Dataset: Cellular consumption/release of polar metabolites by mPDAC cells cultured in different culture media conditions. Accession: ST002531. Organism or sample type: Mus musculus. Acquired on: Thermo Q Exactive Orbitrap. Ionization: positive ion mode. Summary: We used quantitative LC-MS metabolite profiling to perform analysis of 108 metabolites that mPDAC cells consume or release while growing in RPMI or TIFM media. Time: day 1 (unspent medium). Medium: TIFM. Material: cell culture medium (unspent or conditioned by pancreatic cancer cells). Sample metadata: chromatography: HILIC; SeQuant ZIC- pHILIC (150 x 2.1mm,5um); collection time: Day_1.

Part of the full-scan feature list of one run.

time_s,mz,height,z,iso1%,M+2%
264,250.052,4.1e4,-,-,-
264,246.134,3.8e4,-,-,-
265,130.159,6.7e5,-,-,-
265,156.088,1.9e5,-,-,-
265,262.125,7.3e4,-,-,-
265,198.113,6.8e4,-,-,-
265,147.081,5.6e4,-,-,-
265,200.092,5.4e4,-,-,-
265,213.095,4.3e4,-,-,-
265,170.093,3.6e4,-,-,-
266,207.025,2.0e5,-,-,-
266,237.137,1.1e5,-,-,-
266,74.060,4.2e4,-,-,-
268,281.202,1.1e5,-,-,-
268,277.135,4.3e4,-,-,-
269,206.082,2.3e5,-,-,-
269,219.135,1.8e5,-,-,-
269,130.066,1.0e5,-,-,-
269,205.074,7.8e4,-,-,-
269,242.159,6.4e4,-,-,-
269,159.511,5.7e4,-,-,-
270,328.131,1.4e5,-,-,-
270,145.067,5.1e4,-,-,-
271,278.138,5.7e5,-,-,-
271,163.098,9.6e4,-,-,-
271,177.124,9.0e4,-,-,-
271,494.212,7.6e4,-,-,-
271,281.117,6.7e4,-,-,-
271,465.075,5.7e4,-,-,-
271,372.078,4.0e4,-,-,-
271,217.119,3.7e4,-,-,-
272,181.109,7.4e5,-,-,-
272,387.097,2.3e5,-,-,-
272,323.176,1.0e5,-,-,-
272,70.780,7.6e4,-,-,-
272,283.145,7.1e4,-,-,-
272,378.072,5.9e4,-,-,-
272,145.061,5.7e4,-,-,-
272,198.135,4.8e4,-,-,-
272,243.135,4.5e4,-,-,-
272,875.789,4.2e4,-,-,-
274,282.127,6.2e5,-,-,-
274,283.107,1.6e5,-,-,-
274,174.113,8.0e4,-,-,-
274,102.092,4.1e4,-,-,-
275,281.123,7.4e4,-,-,-
275,183.116,6.8e4,-,-,-
275,386.101,5.7e4,-,-,-
276,232.155,2.1e5,1,15,-
276,197.151,4.0e4,-,-,-
277,156.077,1.0e5,-,-,-
277,424.007,5.0e4,-,-,-
277,187.108,4.8e4,-,-,-
278,178.108,1.8e5,-,-,-
278,180.102,5.7e4,-,-,-
278,264.145,5.3e4,-,-,-
280,74.097,9.6e5,-,-,-
280,268.151,5.6e4,-,-,-
280,185.105,4.1e4,-,-,-
281,130.062,4.5e4,-,-,-
281,159.512,4.4e4,-,-,-
283,166.090,3.4e5,-,-,-
283,282.166,1.5e5,-,-,-
283,250.140,1.0e5,-,-,-
283,268.143,9.3e4,-,-,-
285,201.113,4.7e4,-,-,-
286,234.919,4.5e4,-,-,-
286,229.098,4.4e4,-,-,-
287,142.086,9.0e4,-,-,-
287,216.124,4.4e4,-,-,-
287,424.041,4.3e4,-,-,-
287,174.128,3.7e4,-,-,-
288,327.125,1.0e5,-,-,-
288,119.100,4.7e4,-,-,-
288,173.129,4.5e4,-,-,-
289,115.087,2.4e5,-,-,-
289,141.074,1.4e5,-,-,-
289,326.127,5.3e4,-,-,-
289,141.062,4.5e4,-,-,-
289,318.301,3.9e4,-,-,-
291,324.126,2.0e5,-,-,-
291,175.145,1.5e5,-,-,-
291,162.105,1.2e5,-,-,-
291,239.150,5.2e4,-,-,-
291,98.072,4.6e4,-,-,-
291,183.078,3.9e4,-,-,-
292,140.076,6.6e5,-,-,-
292,182.106,1.6e5,-,-,-
292,158.118,6.3e4,-,-,-
292,152.057,4.5e4,-,-,-
292,196.066,4.2e4,-,-,-
292,294.207,4.2e4,-,-,-
292,165.105,4.1e4,-,-,-
292,124.053,3.8e4,-,-,-
293,142.076,2.8e5,-,-,-
293,326.197,5.1e4,-,-,-
293,168.947,5.0e4,-,-,-
293,283.166,4.9e4,-,-,-
293,137.059,4.5e4,-,-,-
293,183.161,4.0e4,-,-,-
294,164.121,1.1e5,-,-,-
294,314.180,4.6e4,-,-,-
294,128.071,4.4e4,-,-,-
294,163.076,4.1e4,-,-,-
294,205.119,4.0e4,-,-,-
295,134.027,4.2e5,-,-,-
295,206.123,2.2e5,-,-,-
295,171.138,5.1e4,-,-,-
295,138.092,5.0e4,-,-,-
295,111.056,3.7e4,-,-,-
297,366.374,4.7e4,-,-,-
297,386.328,4.7e4,-,-,-
297,284.198,4.4e4,-,-,-
298,146.082,8.2e4,-,-,-
298,158.093,8.0e4,-,-,-
298,614.484,4.9e4,-,-,-
298,151.087,4.6e4,-,-,-
298,137.038,4.2e4,-,-,-
298,154.087,3.8e4,-,-,-
299,86.071,2.5e5,-,-,-
299,142.134,4.8e4,-,-,-
300,181.109,1.0e6,-,-,-
300,258.171,9.6e4,-,-,-
300,701.631,6.5e4,-,-,-
300,340.349,6.0e4,-,-,-
301,128.954,3.1e5,-,-,-
301,336.327,1.4e5,-,-,-
301,246.243,1.3e5,-,-,-
301,400.888,1.2e5,-,-,-
301,309.152,9.7e4,-,-,-
301,383.218,9.3e4,-,-,-
301,103.087,6.5e4,-,-,-
303,207.125,8.4e5,1,14,-
303,117.080,4.2e5,-,-,-
303,91.113,2.5e5,-,-,-
303,313.177,2.4e5,-,-,-
303,504.345,1.2e5,-,-,-
303,424.364,8.3e4,-,-,-
303,199.145,6.7e4,-,-,-
304,114.054,6.2e5,-,-,-
304,114.079,6.1e5,-,-,-
304,161.097,9.2e4,-,-,-
305,74.097,9.8e5,-,-,-
305,114.080,6.3e5,-,-,-
305,114.052,5.8e5,-,-,-
305,114.050,5.2e5,-,-,-
305,117.089,4.1e5,-,-,-
305,638.059,2.1e5,-,-,-
305,116.067,2.0e5,-,-,-
305,324.092,1.9e5,-,-,-
305,177.075,1.8e5,-,-,-
305,424.036,1.7e5,-,-,-
305,454.421,1.1e5,-,-,-
305,411.561,9.6e4,-,-,-
305,199.170,9.2e4,-,-,-
305,205.905,8.5e4,-,-,-
306,114.059,6.2e5,-,-,-
306,117.091,2.8e5,-,-,-
306,222.123,2.3e5,-,-,-
306,553.852,2.0e5,-,-,-
306,227.141,1.8e5,-,-,-
306,662.505,1.5e5,-,-,-
306,159.576,1.5e5,-,-,-
306,250.887,1.3e5,-,-,-
306,231.125,1.1e5,-,-,-
306,144.157,1.0e5,-,-,-
306,301.952,1.0e5,-,-,-
306,85.261,8.6e4,-,-,-
306,586.851,8.4e4,-,-,-
306,99.431,8.2e4,-,-,-
306,170.129,7.7e4,-,-,-
306,75.486,7.6e4,-,-,-
306,70.637,6.7e4,-,-,-
307,451.402,7.6e5,1,25,-
307,117.082,5.5e5,-,-,-
307,183.116,3.5e5,-,-,-
307,158.112,1.9e5,-,-,-
307,335.048,1.9e5,-,-,-
307,865.328,1.9e5,-,-,-
307,238.181,1.6e5,-,-,-
307,662.518,1.4e5,-,-,-
307,154.045,1.4e5,-,-,-
307,287.220,1.2e5,-,-,-
307,104.427,1.2e5,-,-,-
307,130.864,1.2e5,-,-,-
307,221.039,1.1e5,-,-,-
307,119.329,1.1e5,-,-,-
307,217.015,1.1e5,-,-,-
307,149.337,1.1e5,-,-,-
307,238.200,1.1e5,-,-,-
307,227.562,1.0e5,-,-,-
307,261.161,1.0e5,-,-,-
307,108.151,1.0e5,-,-,-
307,184.731,1.0e5,-,-,-
307,437.019,1.0e5,-,-,-
307,437.151,8.9e4,-,-,-
307,72.699,8.7e4,-,-,-
307,87.603,7.8e4,-,-,-
307,82.647,7.8e4,-,-,-
307,98.002,7.7e4,-,-,-
